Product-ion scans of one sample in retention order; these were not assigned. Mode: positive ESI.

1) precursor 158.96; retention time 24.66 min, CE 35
Major: [96.97]
Moderate: [90.99 114.97 116.92 117.90 128.87]
Minor: [107.00 108.04 112.95 131.06 137.95 147.01]

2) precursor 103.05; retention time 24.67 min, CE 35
Major: [59.97 81.83 90.69]
Minor: [99.70]

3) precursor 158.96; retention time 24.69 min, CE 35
Major: [96.91]
Moderate: [90.91 114.98 118.04]
Minor: [107.02 108.02 112.92 114.10 116.94 129.03 131.05 137.97 140.87 146.83]

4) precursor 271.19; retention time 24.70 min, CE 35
Major: [231.36 232.01 255.25 259.24]
Moderate: [215.29 227.08 237.16 245.13 249.83 258.37]
Minor: [163.25 217.28 229.29 230.26]

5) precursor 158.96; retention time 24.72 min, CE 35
Major: [96.95 106.97 116.97]
Minor: [91.01 114.13 115.06 116.10 117.91 128.85 137.47 138.27 141.02 146.40]

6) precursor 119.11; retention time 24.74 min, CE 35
Major: [98.26 107.21 109.91 118.91]
Moderate: [60.03 69.04 90.89 108.10]
Minor: [72.99 98.96 105.25 105.94 110.62 113.31]

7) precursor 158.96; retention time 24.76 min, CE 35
Major: [96.92 106.93 116.95]
Moderate: [114.98 137.66 146.50]
Minor: [97.91 116.00 117.93 129.07 155.35]

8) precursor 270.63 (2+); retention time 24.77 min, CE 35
Major: [238.77]
Moderate: [216.09 224.66 253.08 262.18 451.29]
Minor: [206.11 229.23 237.19 252.11 255.26 270.24 304.27 393.43]

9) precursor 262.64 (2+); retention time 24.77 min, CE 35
Major: [238.79 393.34]
Moderate: [104.09 221.04 226.72 237.17 254.07 288.17 435.27]
Minor: [239.80 244.16 245.12 271.14 394.46]

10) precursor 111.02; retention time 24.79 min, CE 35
Major: [89.86 90.55 99.22]

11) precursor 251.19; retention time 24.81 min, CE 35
Major: [117.01 175.03 193.21 209.17 223.08 233.17 236.24]
Moderate: [135.04 195.21 205.15 215.30 222.18 237.32 251.11]

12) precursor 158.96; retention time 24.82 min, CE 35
Major: [96.97]
Moderate: [90.90 115.01 116.95 118.02]
Minor: [106.96 112.99 114.10 129.03 131.10 138.27 147.19]

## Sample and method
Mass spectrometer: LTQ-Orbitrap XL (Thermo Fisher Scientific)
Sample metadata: a blank or control run
Study: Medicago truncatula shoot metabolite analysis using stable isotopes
